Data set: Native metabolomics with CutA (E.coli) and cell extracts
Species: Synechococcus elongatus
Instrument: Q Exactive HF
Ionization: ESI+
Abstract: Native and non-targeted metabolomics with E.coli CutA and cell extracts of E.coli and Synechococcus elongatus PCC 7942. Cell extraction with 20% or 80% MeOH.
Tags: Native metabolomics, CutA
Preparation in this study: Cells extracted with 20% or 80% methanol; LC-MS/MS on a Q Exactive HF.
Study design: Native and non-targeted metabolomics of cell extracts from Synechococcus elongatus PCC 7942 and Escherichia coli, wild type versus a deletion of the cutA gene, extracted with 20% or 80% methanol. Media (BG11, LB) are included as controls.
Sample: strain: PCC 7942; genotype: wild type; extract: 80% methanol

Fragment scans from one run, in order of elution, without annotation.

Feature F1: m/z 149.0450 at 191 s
149.045=61,121.039=12,121.029=49,93.037=52,91.058=100,75.027=31,73.047=49,66.019=8,65.039=23

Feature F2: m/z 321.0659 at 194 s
303.319=12,229.019=100,228.978=12,211.008=24,199.008=38,180.997=13,172.992=13,168.998=7,154.981=27,142.981=5

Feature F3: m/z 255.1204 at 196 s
255.120=100,229.702=4,223.095=42,222.417=14,190.655=5,118.741=4,65.718=4

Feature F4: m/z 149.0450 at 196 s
149.045=73,121.038=14,121.029=76,93.102=12,93.037=78,91.058=100,75.027=48,73.047=58,65.039=31

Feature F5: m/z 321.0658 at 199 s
229.019=100,228.977=8,219.771=15,219.745=8,211.009=21,199.008=56,180.997=8,172.992=11,172.953=5,154.982=27

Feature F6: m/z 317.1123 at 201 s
317.112=10,288.074=5,234.744=5,205.023=100,201.916=4,113.096=17

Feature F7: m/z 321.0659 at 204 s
229.019=100,228.977=9,226.105=4,211.008=21,199.008=48,180.997=9,172.993=16,168.996=4,154.982=29,142.982=7

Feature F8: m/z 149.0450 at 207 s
149.045=62,121.040=15,121.029=36,114.111=11,93.037=50,91.058=100,75.027=30,73.047=42,65.039=20

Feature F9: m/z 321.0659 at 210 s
229.019=100,228.980=8,211.008=20,199.008=47,180.996=8,172.992=6,172.953=4,154.981=27,142.982=8,116.877=4

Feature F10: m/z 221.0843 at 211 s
221.085=13,91.058=100,73.047=36

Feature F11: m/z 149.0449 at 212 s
149.045=45,122.863=10,121.039=12,121.029=37,93.037=43,91.058=100,75.027=17,73.047=41,68.053=10,65.039=17

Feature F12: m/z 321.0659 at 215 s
229.019=100,228.978=10,223.203=9,211.007=22,199.008=43,180.997=8,172.992=10,154.982=26,142.981=5
